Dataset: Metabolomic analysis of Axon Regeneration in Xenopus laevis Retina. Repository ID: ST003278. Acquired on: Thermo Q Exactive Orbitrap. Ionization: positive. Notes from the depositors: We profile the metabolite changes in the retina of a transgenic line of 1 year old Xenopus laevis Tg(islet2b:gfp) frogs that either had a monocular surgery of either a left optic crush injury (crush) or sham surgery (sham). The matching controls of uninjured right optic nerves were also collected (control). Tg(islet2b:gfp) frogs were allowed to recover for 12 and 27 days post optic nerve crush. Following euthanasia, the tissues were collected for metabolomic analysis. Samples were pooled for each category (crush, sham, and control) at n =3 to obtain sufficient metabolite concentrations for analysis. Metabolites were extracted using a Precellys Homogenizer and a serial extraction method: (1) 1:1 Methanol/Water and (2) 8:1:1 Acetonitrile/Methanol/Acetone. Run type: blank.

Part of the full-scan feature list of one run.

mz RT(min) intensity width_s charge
118.1226 0.24 1.7e5 7 -
355.1232 0.24 1.6e5 7 1
284.3382 0.24 1.6e5 4 -
82.0530 0.24 1.5e5 7 -
90.9769 0.24 1.5e5 7 -
295.0873 0.24 1.4e5 7 -
229.1404 0.24 1.3e5 7 -
88.0760 0.24 1.3e5 8 -
224.1849 0.24 1.2e5 8 -
196.0033 0.24 1.2e5 7 -
97.0399 0.24 1.2e5 7 -
290.1659 0.24 1.2e5 7 -
97.0762 0.24 1.1e5 6 -
678.4767 0.24 1.0e5 7 1
520.3311 0.24 1.0e5 7 -
472.3617 0.24 1.0e5 7 -
301.2040 0.24 9.8e4 7 -
183.1617 0.24 9.3e4 7 -
171.1486 0.24 8.2e4 7 -
187.0936 0.24 8.1e4 7 -
258.2783 0.24 8.0e4 7 -
118.0862 0.24 7.0e4 7 -
237.1689 0.24 7.0e4 8 -
252.2161 0.24 6.9e4 7 -
428.3354 0.24 6.7e4 7 -
138.0658 0.24 6.4e4 7 -
75.0939 0.24 6.3e4 6 -
333.2985 0.24 6.3e4 7 -
374.3405 0.24 6.2e4 7 -
99.0919 0.24 6.0e4 7 -
101.1075 0.24 6.0e4 6 -
366.1968 0.24 6.0e4 7 -
597.1296 0.24 5.9e4 7 -
81.9882 0.24 5.8e4 6 -
117.1022 0.24 5.7e4 7 -
705.1332 0.24 5.7e4 7 -
392.2123 0.24 5.6e4 7 -
257.1352 0.24 5.6e4 7 -
299.3054 0.24 5.5e4 7 -
564.3571 0.24 5.4e4 7 -
894.2121 0.24 5.0e4 7 -
85.0764 0.24 4.9e4 7 -
405.2076 0.24 4.6e4 7 -
136.0614 0.24 4.5e4 9 -
207.1585 0.24 4.5e4 11 -
138.0910 0.24 4.4e4 8 -
158.9636 0.24 4.2e4 8 -
709.4910 0.24 4.2e4 7 -
129.1020 0.24 4.1e4 9 -
128.1431 0.24 4.0e4 9 -
276.2680 0.24 3.9e4 7 -
527.0787 0.24 3.7e4 8 -
206.1018 0.24 3.6e4 9 -
372.2580 0.26 1.3e5 7 -
146.0185 0.26 7.6e4 7 -
655.3990 0.26 7.1e4 7 -
506.3229 0.26 6.4e4 7 -
516.3878 0.26 5.8e4 7 -
482.4037 0.26 4.7e4 7 -
560.4142 0.26 3.8e4 7 -
460.3103 0.26 3.7e4 7 -
139.1226 0.28 5.4e5 7 -
79.9901 0.28 5.3e5 7 -
291.2154 0.28 5.2e5 7 1
146.1171 0.28 5.1e5 7 -
387.0857 0.28 4.8e5 7 1
167.1538 0.28 4.5e5 6 -
393.2080 0.28 4.2e5 7 1
228.2679 0.28 4.1e5 7 1
371.0910 0.28 3.9e5 7 1
174.1847 0.28 3.7e5 7 -
309.2260 0.28 3.6e5 7 1
271.1507 0.28 3.3e5 7 -
259.1508 0.28 3.3e5 7 -
365.1559 0.28 3.2e5 6 1
495.0888 0.28 3.1e5 7 1
576.4088 0.28 3.1e5 7 1
346.3092 0.28 3.1e5 7 1
155.1538 0.28 2.8e5 7 -
493.3119 0.28 2.8e5 7 1
245.1352 0.28 2.8e5 7 -
341.2650 0.28 2.8e5 7 1
321.1299 0.28 2.7e5 7 -
610.3699 0.28 2.6e5 7 1
289.1401 0.28 2.6e5 7 -
620.4349 0.28 2.5e5 7 1
437.2341 0.28 2.4e5 6 1
318.2781 0.28 2.4e5 7 -
277.1042 0.28 2.4e5 7 -
327.2494 0.28 2.2e5 7 -
409.1819 0.28 2.2e5 7 -
527.2728 0.28 2.1e5 6 1
579.1594 0.28 2.1e5 7 1
537.3380 0.28 2.1e5 6 1
326.3770 0.28 2.0e5 7 1
233.0778 0.28 1.9e5 7 -
449.2857 0.28 1.9e5 7 1
511.0839 0.28 1.9e5 7 1
355.2806 0.28 1.9e5 7 -
371.2391 0.28 1.8e5 7 -
